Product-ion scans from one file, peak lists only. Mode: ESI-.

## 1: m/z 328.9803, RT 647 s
141.014=100%
59.012=92%
246.980=5%

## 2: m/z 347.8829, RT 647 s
294.893=100%
82.976=67%
188.946=67%
61.985=33%
188.928=33%
265.918=29%
338.828=29%

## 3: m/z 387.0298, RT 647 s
141.014=100%
59.012=77%
223.020=2%

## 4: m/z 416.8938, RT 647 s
294.893=100%
228.930=74%
334.899=50%
310.932=36%
59.011=29%
188.932=22%
270.945=15%
398.883=15%
270.936=7%
292.913=7%
333.844=7%
163.071=6%
211.223=6%
297.147=6%

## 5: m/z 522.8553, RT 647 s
334.891=100%
400.864=50%
416.895=50%
239.053=24%
376.898=24%
398.900=24%
223.024=21%
351.096=21%

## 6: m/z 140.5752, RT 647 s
59.015=100%

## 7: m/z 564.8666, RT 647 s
61.989=100%
400.864=93%
482.873=32%
334.899=13%
400.361=13%
294.914=6%
347.888=6%
347.896=6%
284.993=5%
447.083=5%

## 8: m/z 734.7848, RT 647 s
612.790=100%
734.775=100%
612.776=49%
690.783=43%

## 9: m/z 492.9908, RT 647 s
246.975=100%
328.975=10%
270.928=5%
270.976=5%
222.207=4%

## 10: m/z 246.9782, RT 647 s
59.012=100%

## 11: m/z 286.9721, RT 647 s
59.011=100%
99.001=7%
204.961=4%

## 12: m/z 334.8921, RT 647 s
188.935=100%
59.012=26%
228.925=26%
294.904=26%
146.960=17%
190.992=17%
61.983=8%
120.970=8%
42.998=7%
101.025=7%
127.042=7%
153.050=7%
221.161=7%
248.037=7%

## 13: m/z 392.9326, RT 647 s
228.923=100%
204.967=79%
59.012=52%
188.937=36%
188.929=27%
204.959=18%
294.899=18%
246.978=9%
118.934=8%
234.181=8%

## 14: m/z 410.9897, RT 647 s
246.973=100%
141.018=52%
59.009=10%
164.970=3%
79.972=3%
228.925=3%
322.909=3%

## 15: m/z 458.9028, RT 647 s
294.898=100%
376.897=18%
59.013=7%
376.938=7%
229.120=3%
279.110=3%

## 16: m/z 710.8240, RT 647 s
628.821=100%
546.789=67%
522.851=33%
522.858=33%
604.845=33%
337.079=29%

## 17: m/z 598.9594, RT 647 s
352.937=100%
434.934=50%
434.820=24%
536.854=24%
223.030=21%
310.921=21%
374.933=21%
506.832=21%

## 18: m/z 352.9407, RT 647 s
188.937=100%
59.013=12%
270.944=9%

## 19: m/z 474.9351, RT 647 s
228.933=100%
270.935=75%
286.963=75%
204.963=50%
310.918=50%
228.918=24%
270.956=24%
294.887=24%
352.937=24%
117.039=21%
336.026=21%

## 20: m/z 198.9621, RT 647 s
59.012=100%
116.950=25%
98.946=8%
42.997=7%
69.035=7%
103.003=7%

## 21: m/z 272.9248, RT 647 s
188.935=100%
82.972=10%
228.921=3%

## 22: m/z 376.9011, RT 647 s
59.010=100%
188.938=100%
294.898=75%
153.023=21%
172.049=21%
280.916=21%

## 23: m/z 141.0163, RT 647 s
59.012=100%

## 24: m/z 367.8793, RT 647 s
188.928=100%
294.897=100%
154.008=43%
262.033=43%
334.080=43%

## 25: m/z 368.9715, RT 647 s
59.011=100%
204.967=100%
141.014=28%
164.977=18%
186.954=9%
246.969=9%
82.975=8%
128.029=8%
194.084=8%

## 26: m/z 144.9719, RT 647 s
56.997=100%
60.996=58%
59.018=3%

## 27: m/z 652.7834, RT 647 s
612.790=100%
546.795=33%
574.274=29%

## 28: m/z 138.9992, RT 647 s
59.013=100%
96.959=60%
96.952=20%
52.009=17%

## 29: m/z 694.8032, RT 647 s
612.803=100%
61.982=17%
566.155=17%

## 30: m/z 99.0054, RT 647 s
59.013=100%
81.949=2%
